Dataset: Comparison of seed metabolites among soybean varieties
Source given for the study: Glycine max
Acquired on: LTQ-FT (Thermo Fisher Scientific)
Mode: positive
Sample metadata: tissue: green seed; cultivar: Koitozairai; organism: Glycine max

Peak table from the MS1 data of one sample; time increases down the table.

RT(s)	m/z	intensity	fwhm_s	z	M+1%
3182	1124.791	1.5e3	22	-	-
3182	189.015	1.1e3	68	-	-
3182	997.769	9.7e2	35	-	-
3182	810.942	9.0e2	90	-	-
3182	1119.556	9.0e2	24	-	-
3182	562.321	7.4e2	14	-	-
3185	871.600	4.2e3	215	-	-
3185	376.048	1.9e3	117	-	-
3185	599.410	1.8e3	16	-	-
3185	435.781	1.5e3	108	2	58
3185	1140.578	1.2e3	24	-	-
3185	609.269	1.0e3	22	-	-
3185	610.259	9.5e2	44	-	-
3187	871.472	2.2e3	157	-	-
3187	1118.643	1.8e3	41	1	82
3187	1141.620	8.1e2	27	-	-
3190	872.528	2.6e3	151	-	-
3190	1120.755	1.5e3	16	-	-
3190	796.594	1.4e3	32	-	-
3190	873.608	1.0e3	52	-	-
3190	235.169	9.8e2	52	-	-
3190	379.045	8.1e2	59	-	-
3193	1124.711	6.1e3	127	-	-
3193	871.627	3.2e3	195	-	-
3193	1123.783	2.2e3	32	-	-
3193	1124.826	1.4e3	65	-	-
3193	871.652	1.3e3	102	-	-
3193	872.655	1.2e3	44	-	-
3193	1125.741	1.2e3	41	-	-
3193	1083.685	1.1e3	17	-	-
3193	607.264	1.0e3	22	-	-
3193	304.640	9.3e2	38	-	-
3193	1123.865	9.2e2	35	-	-
3196	431.352	3.1e3	14	-	-
3196	872.474	1.3e3	138	-	-
3196	1125.515	1.2e3	75	-	-
3196	810.325	8.7e2	24	-	-
3198	687.496	1.4e3	52	-	-
3198	304.639	9.4e2	24	-	-
3201	872.555	3.3e3	113	1	29
3201	808.380	2.3e3	46	-	-
3201	807.387	1.7e3	38	-	-
3201	626.280	1.2e3	11	-	-
3201	685.450	1.1e3	33	-	-
3204	665.526	5.3e3	51	-	-
3204	1140.703	1.8e3	138	-	-
3204	309.998	1.5e3	11	-	-
3204	188.017	1.1e3	102	-	-
3204	666.541	1.1e3	24	-	-
3204	1103.759	8.1e2	30	-	-
3207	1123.736	4.0e3	102	-	-
3207	872.630	2.2e3	168	1	38
3207	256.263	2.0e3	16	-	-
3207	435.789	1.2e3	97	-	-
3207	117.589	1.1e3	35	-	-
3207	871.450	9.3e2	37	-	-
3207	810.942	9.2e2	11	-	-
3207	1081.612	8.7e2	43	-	-
3209	1123.553	3.1e3	140	-	-
3209	377.041	2.9e3	192	-	-
3209	381.036	2.5e3	204	-	-
3209	1139.566	1.7e3	97	-	-
3209	1123.818	1.7e3	73	-	-
3209	1123.430	1.1e3	57	-	-
3209	1125.560	1.1e3	69	-	-
3209	617.515	1.0e3	14	-	-
3209	727.512	9.5e2	33	-	-
3209	806.341	8.1e2	16	-	-
3212	431.352	3.3e3	32	-	-
3212	872.605	2.8e3	114	-	-
3212	806.384	2.7e3	44	-	-
3212	778.538	9.9e2	38	-	-
3212	435.802	7.9e2	19	-	-
3215	462.394	1.6e3	33	-	-
3217	666.529	3.1e3	41	-	-
3217	1124.512	2.3e3	132	-	-
3217	809.383	1.5e3	35	-	-
3217	1102.642	1.2e3	64	-	-
3217	562.321	1.1e3	40	-	-
3217	811.919	9.9e2	45	-	-
3217	1124.475	9.7e2	79	-	-
3217	188.013	7.2e2	27	-	-
3220	378.016	2.6e3	86	-	-
3220	1494.646	1.7e3	51	-	-
3220	561.837	1.2e3	64	-	-
3220	897.577	1.0e3	35	-	-
3223	378.029	2.4e3	341	-	-
3223	1124.596	2.2e3	110	1	41
3223	871.499	1.9e3	184	-	-
3223	1140.569	1.1e3	78	-	-
3226	1119.695	2.8e3	42	-	-
3226	1132.795	1.1e3	27	-	-
3226	1123.470	1.0e3	83	-	-
3228	871.554	4.5e3	220	-	-
3228	1124.556	2.0e3	138	-	-
3228	1125.742	1.5e3	61	-	-
3228	1141.710	1.1e3	31	-	-
3228	376.053	8.2e2	108	-	-
3231	436.276	1.0e3	53	-	-
3231	379.026	9.4e2	27	-	-
3234	1123.592	3.0e3	88	-	-
3234	873.530	9.2e2	94	-	-
3234	561.843	8.5e2	19	-	-
3234	871.680	8.1e2	70	-	-
3234	378.007	7.3e2	31	-	-
3236	1124.765	1.9e3	135	-	-
3236	1040.481	1.6e3	64	1	62
3236	609.268	1.4e3	21	-	-
3236	436.290	8.3e2	32	-	-
3239	282.272	2.0e3	8	-	-
3239	1120.757	1.4e3	61	-	-
3241	282.282	3.6e3	21	-	-
3241	282.285	2.7e3	18	-	-
3241	764.539	1.5e3	56	-	-
3244	897.628	6.2e3	69	1	50
3244	694.496	1.9e3	29	-	-
3244	1140.524	7.4e2	53	-	-
3247	1101.606	1.8e3	53	-	-
3247	810.574	1.1e3	21	-	-
3247	810.873	9.6e2	32	-	-
3247	609.230	7.4e2	29	-	-
3249	376.019	2.6e3	78	-	-
3249	1124.741	2.4e3	146	-	-
3249	1102.793	1.5e3	31	-	-
3249	1119.816	1.1e3	39	-	-
3249	873.556	9.7e2	115	-	-
3249	236.179	8.5e2	46	-	-
3252	1038.484	1.7e3	58	-	-
3252	561.820	1.5e3	151	-	-
3252	1125.766	1.0e3	108	-	-
3254	540.612	1.3e3	27	3	121
3254	873.609	1.3e3	69	-	-
3254	1118.861	9.9e2	71	-	-
3254	1126.713	9.6e2	31	-	-
3254	379.031	9.4e2	102	-	-
3257	810.369	1.2e3	53	-	-
3257	745.501	9.4e2	18	-	-
3257	1123.901	8.7e2	27	-	-
3259	1101.638	1.3e3	19	-	-
3259	117.589	1.0e3	17	-	-
3262	583.415	2.7e3	25	-	-
3262	1126.687	1.9e3	140	-	-
3262	584.418	1.9e3	22	-	-
3262	872.502	1.3e3	159	-	-
3262	304.634	7.8e2	14	-	-
3262	1133.648	7.8e2	16	-	-
3265	1123.590	2.3e3	49	-	-
3268	593.276	1.9e3	19	-	-
3268	309.998	1.3e3	70	-	-
3271	1083.690	1.1e3	16	-	-
3271	1121.730	1.0e3	30	-	-
3273	308.001	1.7e3	27	-	-
3273	714.502	1.5e3	44	-	-
3273	1102.793	1.1e3	25	-	-
3273	117.589	8.2e2	19	-	-
3276	378.039	3.2e3	14	-	-
3276	1103.724	1.9e3	41	-	-
3276	1104.708	1.6e3	89	-	-
3276	1139.525	8.3e2	30	-	-
3279	872.605	2.6e3	52	-	-
3279	1119.821	1.3e3	19	-	-
3279	714.574	1.3e3	52	-	-
3279	873.528	8.6e2	41	-	-
3279	559.343	7.6e2	17	-	-
3281	1119.695	3.4e3	39	-	-
3281	380.024	1.1e3	188	-	-
3281	715.575	9.5e2	44	-	-
3281	1118.579	8.4e2	35	-	-
3284	885.553	4.6e3	138	-	-
3284	1489.081	2.1e3	39	1	80
3284	1147.758	1.8e3	36	-	-
3284	714.586	1.7e3	33	1	68
3284	1118.647	1.4e3	36	-	-
3284	887.560	1.3e3	33	-	-
3284	715.540	1.2e3	36	-	-
3284	614.512	8.2e2	33	-	-
3287	714.518	2.4e3	44	1	56
3287	714.483	1.7e3	36	-	-
3287	1101.639	1.5e3	39	1	70
3287	792.500	1.2e3	47	1	47
3287	696.541	1.2e3	30	-	-
3287	614.500	9.8e2	39	-	-
3290	613.470	1.6e3	17	-	-
3290	795.012	1.1e3	17	-	-
3290	1150.568	1.0e3	28	-	-
3290	797.517	9.7e2	41	-	-
3290	715.505	7.3e2	44	-	-
3293	794.569	2.5e3	39	-	-
3293	1146.756	2.3e3	55	-	-
3293	613.509	2.2e3	39	-	-
3293	613.445	1.4e3	30	-	-
3293	757.526	1.1e3	28	-	-
3293	1102.581	1.1e3	84	-	-
3293	792.536	1.0e3	14	-	-
3293	846.591	9.6e2	28	-	-
3293	793.592	9.2e2	39	-	-
3293	306.741	7.7e2	36	-	-
3295	613.496	3.0e3	39	-	-
3295	699.596	1.4e3	55	-	-
3295	862.605	1.3e3	19	-	-
